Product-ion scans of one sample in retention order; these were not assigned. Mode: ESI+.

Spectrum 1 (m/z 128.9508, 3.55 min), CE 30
strong (>30%): 63.085 90.953 91.039 108.376

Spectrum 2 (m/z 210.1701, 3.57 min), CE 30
strong (>30%): 59.050 69.936 69.940 77.060 83.921 87.044 88.048 89.060 95.109 103.039 104.042 148.977 164.100 175.060 201.129 205.925
medium (5-30%): 132.906 135.030

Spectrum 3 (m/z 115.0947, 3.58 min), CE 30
strong (>30%): 69.006 69.551

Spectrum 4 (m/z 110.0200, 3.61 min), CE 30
strong (>30%): 53.409 68.661 70.445 91.319 103.019

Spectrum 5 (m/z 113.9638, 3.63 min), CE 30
strong (>30%): 52.962 69.548 82.471 87.378 97.423

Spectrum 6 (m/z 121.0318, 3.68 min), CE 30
strong (>30%): 68.048 97.427
medium (5-30%): 68.044 97.421

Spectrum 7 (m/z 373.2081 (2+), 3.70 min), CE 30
strong (>30%): 70.066 217.118
medium (5-30%): 68.587 72.081 84.081 97.426 102.055 129.102 155.118 173.128 199.107 240.135 311.171 355.197 355.699 364.203 511.287 529.296

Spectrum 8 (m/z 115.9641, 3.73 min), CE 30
strong (>30%): 68.987 70.259 85.144 86.136 88.914 114.001

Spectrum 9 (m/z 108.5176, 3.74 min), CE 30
strong (>30%): 65.789 69.503 69.506 97.424 101.185

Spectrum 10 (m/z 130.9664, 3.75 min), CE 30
strong (>30%): 60.765 90.535

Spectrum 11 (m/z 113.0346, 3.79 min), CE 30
strong (>30%): 68.398 68.401 97.426
medium (5-30%): 83.363

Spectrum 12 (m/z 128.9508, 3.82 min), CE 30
strong (>30%): 69.019 97.422 97.428 98.149

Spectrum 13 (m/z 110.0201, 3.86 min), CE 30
strong (>30%): 65.087 68.884 82.983 89.071

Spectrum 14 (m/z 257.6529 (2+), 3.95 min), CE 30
strong (>30%): 70.066 84.044 86.096 136.589 175.119 197.129 272.171
medium (5-30%): 60.056 69.070 89.060 102.055 115.087 116.070 129.065 158.092 215.139 255.145 273.174

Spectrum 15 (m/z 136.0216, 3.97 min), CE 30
strong (>30%): 50.550 70.324 97.424 136.022
medium (5-30%): 62.613 63.967 68.129 69.694

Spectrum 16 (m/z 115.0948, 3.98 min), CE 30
strong (>30%): 52.318 52.626 71.429 78.546

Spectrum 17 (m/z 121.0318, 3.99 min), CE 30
strong (>30%): 65.974 68.879 97.423
medium (5-30%): 79.604 104.250

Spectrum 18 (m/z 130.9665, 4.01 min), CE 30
strong (>30%): 54.737 58.713 62.044 97.424 113.102 119.484

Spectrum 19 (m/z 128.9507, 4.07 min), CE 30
strong (>30%): 68.952 69.025 83.045 97.858

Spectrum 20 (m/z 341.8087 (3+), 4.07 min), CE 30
strong (>30%): 72.081 84.081 187.108 405.163
medium (5-30%): 88.039 118.086 127.087 129.102 130.086 142.086 147.112 215.102 219.079 262.140 296.126 382.158 405.663 406.161

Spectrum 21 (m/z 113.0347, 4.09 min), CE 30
strong (>30%): 55.720 68.724 69.280 97.426

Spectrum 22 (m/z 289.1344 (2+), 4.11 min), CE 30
strong (>30%): 84.045 84.081 130.086 147.113 159.092
medium (5-30%): 68.216 88.039 97.428 102.055 129.102 130.065 132.081 160.095 170.060 181.061 187.087 227.066 333.191

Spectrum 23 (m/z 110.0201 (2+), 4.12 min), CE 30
strong (>30%): 52.963 56.290 69.892 69.971 85.503 97.387 107.039 120.046 174.911

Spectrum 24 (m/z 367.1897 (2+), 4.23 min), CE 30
strong (>30%): 72.081 86.097 187.108 519.277
medium (5-30%): 70.066 84.081 88.039 127.087 129.102 130.086 136.062 142.086 147.113 215.104 262.139 319.162 406.192 520.282

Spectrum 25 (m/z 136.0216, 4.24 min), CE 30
strong (>30%): 70.326 86.789 102.084 129.051 136.022

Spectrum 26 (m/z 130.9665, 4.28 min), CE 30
strong (>30%): 83.361 90.959

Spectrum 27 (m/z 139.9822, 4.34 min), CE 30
strong (>30%): 80.945 116.966 139.982
medium (5-30%): 54.096 55.705 56.841 61.157 62.249 69.333 94.237

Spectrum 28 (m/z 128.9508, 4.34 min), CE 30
strong (>30%): 51.004 51.012 69.711 82.176 97.425

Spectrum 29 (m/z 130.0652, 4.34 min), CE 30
strong (>30%): 50.265 50.280 50.724 70.592 77.087 83.798 108.656 110.423

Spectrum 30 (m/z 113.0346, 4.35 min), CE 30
strong (>30%): 55.660 96.135 97.427

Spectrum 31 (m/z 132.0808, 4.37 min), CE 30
strong (>30%): 70.934 72.080 86.097 89.917

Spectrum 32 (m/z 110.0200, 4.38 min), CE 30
strong (>30%): 50.393 56.104 70.292 86.891 96.175 107.106

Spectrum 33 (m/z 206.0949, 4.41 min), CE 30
strong (>30%): 147.063 189.074
medium (5-30%): 119.068 145.084 146.060 160.095
weak (<5%): 171.063

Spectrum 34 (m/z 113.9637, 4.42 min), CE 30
strong (>30%): 69.707 69.762 80.513 94.832

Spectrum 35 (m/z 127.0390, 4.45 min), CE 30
strong (>30%): 69.989 71.570 91.371 97.425 104.660

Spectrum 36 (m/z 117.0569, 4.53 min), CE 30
strong (>30%): 50.306 55.577 60.154 69.481 70.503 75.859

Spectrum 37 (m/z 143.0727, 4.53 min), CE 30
strong (>30%): 116.972 143.073
medium (5-30%): 64.025

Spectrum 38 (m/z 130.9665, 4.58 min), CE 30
strong (>30%): 56.874 70.590 77.116 77.359 78.605 85.586 88.557 93.265 93.587 121.399

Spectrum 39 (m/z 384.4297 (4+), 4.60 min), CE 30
strong (>30%): 173.129 187.108 204.134 560.747
medium (5-30%): 119.081 127.086 129.102 142.086 169.097 201.123 208.611 215.103 230.114 341.193 374.502 407.154 546.253 561.248

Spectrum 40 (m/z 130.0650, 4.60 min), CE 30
strong (>30%): 67.124 117.969

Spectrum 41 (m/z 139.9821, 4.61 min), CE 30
strong (>30%): 68.164 80.946 97.422 97.427 116.966 139.982
medium (5-30%): 52.141 54.610 67.288 88.309

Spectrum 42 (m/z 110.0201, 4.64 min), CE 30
strong (>30%): 63.125 68.375 68.379 71.655 97.425
medium (5-30%): 50.372

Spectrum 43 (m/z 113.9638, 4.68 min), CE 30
strong (>30%): 69.763 76.388 79.527 79.847

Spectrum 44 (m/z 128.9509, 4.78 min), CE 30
strong (>30%): 68.333 97.426
medium (5-30%): 56.389 72.587 79.657 85.754 108.346 123.131

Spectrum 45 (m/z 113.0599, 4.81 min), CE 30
strong (>30%): 51.334 70.750 90.675 97.424 102.594

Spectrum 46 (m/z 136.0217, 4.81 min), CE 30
strong (>30%): 60.343 70.439 77.183 87.120 97.423 110.389 122.498 136.021

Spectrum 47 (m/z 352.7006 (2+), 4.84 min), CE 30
strong (>30%): 74.060 86.097 120.066
medium (5-30%): 56.050 69.070 70.066 72.081 102.055 121.069 255.109 272.136 343.695 454.242 472.251 541.310 557.338 585.336 586.337

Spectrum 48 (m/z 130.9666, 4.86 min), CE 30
strong (>30%): 51.939 69.236 84.944 89.393 96.341 97.425

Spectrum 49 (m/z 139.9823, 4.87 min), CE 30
strong (>30%): 69.068 116.966 122.023 139.982
medium (5-30%): 121.011

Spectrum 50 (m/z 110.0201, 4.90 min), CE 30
strong (>30%): 59.629 63.203 67.868 90.574

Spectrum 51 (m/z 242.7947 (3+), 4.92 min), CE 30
strong (>30%): 60.045 320.172
medium (5-30%): 70.066 86.097 102.092 112.087 118.065 120.080 136.076 146.060 166.114 179.103 215.083 238.640 239.140 247.646 260.635 320.673

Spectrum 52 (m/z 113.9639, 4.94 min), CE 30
strong (>30%): 52.543 52.768 54.622 69.763 89.706 97.427 97.492

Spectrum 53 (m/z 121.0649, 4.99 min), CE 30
strong (>30%): 53.722 69.258 69.537 72.920 73.415 85.171 91.304 97.425
medium (5-30%): 62.363 81.945 85.536

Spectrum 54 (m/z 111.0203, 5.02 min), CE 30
strong (>30%): 56.348 58.736 68.125 82.255

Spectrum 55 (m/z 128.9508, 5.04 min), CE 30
strong (>30%): 60.045 82.864 97.422 117.348

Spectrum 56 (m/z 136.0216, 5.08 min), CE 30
strong (>30%): 68.755 97.422 97.427 136.022
medium (5-30%): 51.998 56.772 58.335 93.534 125.691

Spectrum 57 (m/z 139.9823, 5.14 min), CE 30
strong (>30%): 116.966 139.982
medium (5-30%): 80.964 90.031

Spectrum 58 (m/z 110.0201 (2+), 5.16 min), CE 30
strong (>30%): 54.403 61.778 67.265 69.612 69.751 71.607 78.867 97.425 216.602

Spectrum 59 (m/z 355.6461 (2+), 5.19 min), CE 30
strong (>30%): 86.097 88.039 133.061
medium (5-30%): 74.024 84.045 87.055 130.050 148.060 155.118 245.077 249.054 273.072 283.042 296.197 307.042 328.169 386.157 578.231

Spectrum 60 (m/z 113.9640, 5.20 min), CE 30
strong (>30%): 69.761 69.765 75.660 97.426

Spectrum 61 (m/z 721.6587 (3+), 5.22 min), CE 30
strong (>30%): 204.087 899.418 899.919 980.946
medium (5-30%): 166.061 168.066 186.076 205.091 220.108 237.135 826.890 900.421 907.915 980.446 981.445 1124.584 1125.586 1270.646

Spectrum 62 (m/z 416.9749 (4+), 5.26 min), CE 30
strong (>30%): 120.081 129.102 191.117 217.119 412.473 412.725 482.929 483.266
medium (5-30%): 119.082 189.123 201.123 215.141 219.114 229.119 412.977 483.599 531.950 532.288

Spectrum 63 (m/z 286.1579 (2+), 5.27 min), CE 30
strong (>30%): 70.066 72.081 116.071 143.118
medium (5-30%): 68.075 86.097 88.040 97.426 127.087 154.087 155.082 171.114 197.128 199.144 213.087 215.139 230.114 243.134

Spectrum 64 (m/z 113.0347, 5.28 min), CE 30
strong (>30%): 68.173 97.426
medium (5-30%): 65.152 67.089 87.763 92.653 93.189

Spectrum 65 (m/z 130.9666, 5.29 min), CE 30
strong (>30%): 69.715 92.258 97.424 113.885

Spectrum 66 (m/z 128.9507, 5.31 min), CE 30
strong (>30%): 56.787 56.998 64.467 69.552 69.609 97.424

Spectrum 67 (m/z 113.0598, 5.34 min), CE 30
strong (>30%): 53.032 53.918 60.011 64.884 64.903 68.102 74.055 80.033 84.908 99.928 100.016 101.988 107.854 109.034 109.981

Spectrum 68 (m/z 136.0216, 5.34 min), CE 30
strong (>30%): 50.550 60.308 70.591 108.603 123.627 136.021

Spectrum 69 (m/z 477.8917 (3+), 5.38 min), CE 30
strong (>30%): 201.123 217.119 229.118
medium (5-30%): 129.011 156.102 159.092 175.119 202.126 212.103 218.122 230.122 340.198 545.736 546.237 546.740 602.281 602.781 603.273

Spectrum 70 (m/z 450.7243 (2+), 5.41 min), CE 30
strong (>30%): 67.951 70.066 173.092
medium (5-30%): 72.081 84.045 84.081 86.097 97.421 97.427 101.071 130.086 147.113 159.092 160.095 187.106 259.557 422.008 728.345

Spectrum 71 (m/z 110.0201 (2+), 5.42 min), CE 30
strong (>30%): 67.977 67.982 97.422 97.427
medium (5-30%): 61.227 62.064 92.113 98.621 175.883 190.803

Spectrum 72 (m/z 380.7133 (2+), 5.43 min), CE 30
strong (>30%): 86.097 87.056 115.050 129.102 132.102
medium (5-30%): 70.066 72.081 84.044 84.081 102.055 103.039 197.128 243.134 269.163 343.199 371.707 500.280 629.327

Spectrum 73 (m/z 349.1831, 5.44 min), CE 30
strong (>30%): 349.183
weak (<5%): 70.066 86.097 99.950 121.066 230.894 236.065 332.196

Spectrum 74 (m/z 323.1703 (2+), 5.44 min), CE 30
strong (>30%): 89.060 103.039
medium (5-30%): 59.050 87.044 131.070 133.086 147.065 191.091
weak (<5%): 181.098 182.100

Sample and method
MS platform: Thermo Scientific Q Exactive Plus
Repository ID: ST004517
